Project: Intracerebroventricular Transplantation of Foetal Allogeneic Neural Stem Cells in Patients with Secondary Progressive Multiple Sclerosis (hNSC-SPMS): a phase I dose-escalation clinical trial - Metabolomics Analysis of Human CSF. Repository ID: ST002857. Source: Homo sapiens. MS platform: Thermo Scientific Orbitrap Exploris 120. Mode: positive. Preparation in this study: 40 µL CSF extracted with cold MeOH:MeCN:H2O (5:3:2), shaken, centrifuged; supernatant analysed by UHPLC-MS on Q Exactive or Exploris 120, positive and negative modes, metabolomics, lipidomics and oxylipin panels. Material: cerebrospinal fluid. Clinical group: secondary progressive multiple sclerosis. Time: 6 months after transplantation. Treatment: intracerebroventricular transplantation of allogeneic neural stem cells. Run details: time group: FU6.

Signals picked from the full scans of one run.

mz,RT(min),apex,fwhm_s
170.4879,1.55,5.0e4,5
176.9719,1.56,5.7e5,41
466.1272,1.56,5.0e4,54
259.4019,1.56,4.3e4,25
291.3781,1.56,4.1e4,4
91.5048,1.56,1.6e5,52
255.3756,1.56,8.5e4,3
276.8966,1.56,5.7e4,29
266.8835,1.57,9.4e4,10
236.9387,1.57,4.3e4,34
187.9595,1.57,3.9e4,5
166.0862,1.57,8.7e4,2
101.0963,1.57,1.6e5,51
107.0199,1.59,7.8e4,5
151.9497,1.60,2.0e5,53
153.9485,1.60,1.4e5,48
149.9529,1.61,3.4e5,55
441.1886,1.62,5.8e4,22
166.0858,1.62,4.4e4,1
125.0711,1.62,9.5e4,16
169.9603,1.62,8.2e4,41
119.5280,1.63,1.1e5,52
181.9959,1.63,4.9e4,3
120.5258,1.64,4.4e4,50
78.9990,1.64,6.4e4,11
265.2526,1.65,6.3e4,57
112.5193,1.66,4.4e4,2
117.0548,1.69,1.1e5,39
175.0899,1.69,7.0e4,64
101.0117,1.70,5.2e4,5
103.0392,1.71,1.9e5,53
194.1176,1.71,1.2e5,2
204.9668,1.71,9.4e4,37
199.9879,1.72,3.2e5,43
149.9559,1.72,1.7e5,19
303.8838,1.72,1.4e5,22
90.5071,1.73,3.7e5,5
275.8888,1.73,8.6e4,26
184.9609,1.73,6.0e4,26
247.1666,1.73,1.6e5,1
252.0727,1.74,9.9e4,1
166.0839,1.74,6.7e4,2
173.0806,1.74,6.0e4,23
220.1179,1.74,1.0e5,2
144.1020,1.74,9.6e4,3
304.8916,1.74,4.4e4,31
485.1129,1.75,8.0e4,11
174.0525,1.75,7.3e4,3
182.0810,1.75,7.2e4,2
172.0968,1.75,4.3e4,4
232.1544,1.75,4.0e5,2
560.1319,1.75,5.5e4,5
173.1285,1.76,2.5e5,1
232.0274,1.76,1.9e5,2
166.0863,1.76,1.1e5,4
159.0258,1.76,1.0e5,1
195.1227,1.76,7.9e4,1
365.1935,1.76,5.5e4,9
217.1046,1.76,1.6e5,1
174.1124,1.76,7.5e4,2
189.9797,1.76,5.5e4,2
153.1387,1.76,4.2e4,1
298.0968,1.77,5.2e5,1
247.1288,1.77,3.0e5,1
157.0835,1.77,1.4e5,2
136.1122,1.77,1.0e5,2
145.9792,1.77,5.7e4,1
251.9954,1.77,5.2e4,2
258.2177,1.77,1.5e5,1
169.0972,1.77,1.1e5,3
112.5197,1.77,7.4e4,4
191.0791,1.77,5.7e4,1
170.1175,1.77,4.2e4,7
261.1309,1.78,4.3e5,1
239.1490,1.78,4.2e5,1
183.1129,1.78,6.7e4,2
176.0739,1.78,6.4e4,1
261.1445,1.78,5.1e5,1
159.0917,1.78,3.0e5,1
156.1019,1.78,2.7e5,2
259.1540,1.78,7.1e4,39
158.9861,1.78,6.0e4,24
182.0691,1.79,5.0e5,1
146.0601,1.79,3.7e5,2
214.4956,1.79,1.3e5,2
508.9607,1.79,1.2e5,3
237.2213,1.79,9.8e4,66
668.1776,1.79,9.0e4,4
128.9044,1.79,6.6e4,2
113.0599,1.79,6.3e4,4
195.1127,1.79,7.8e5,1
216.1707,1.79,5.3e5,2
156.0441,1.79,4.9e5,1
300.2019,1.79,3.2e5,1
153.0487,1.79,2.8e5,2
134.5522,1.79,2.6e5,2
138.0714,1.79,2.2e5,2
433.1117,1.79,2.1e5,1
244.1544,1.79,1.9e5,1
177.1211,1.79,1.8e5,1
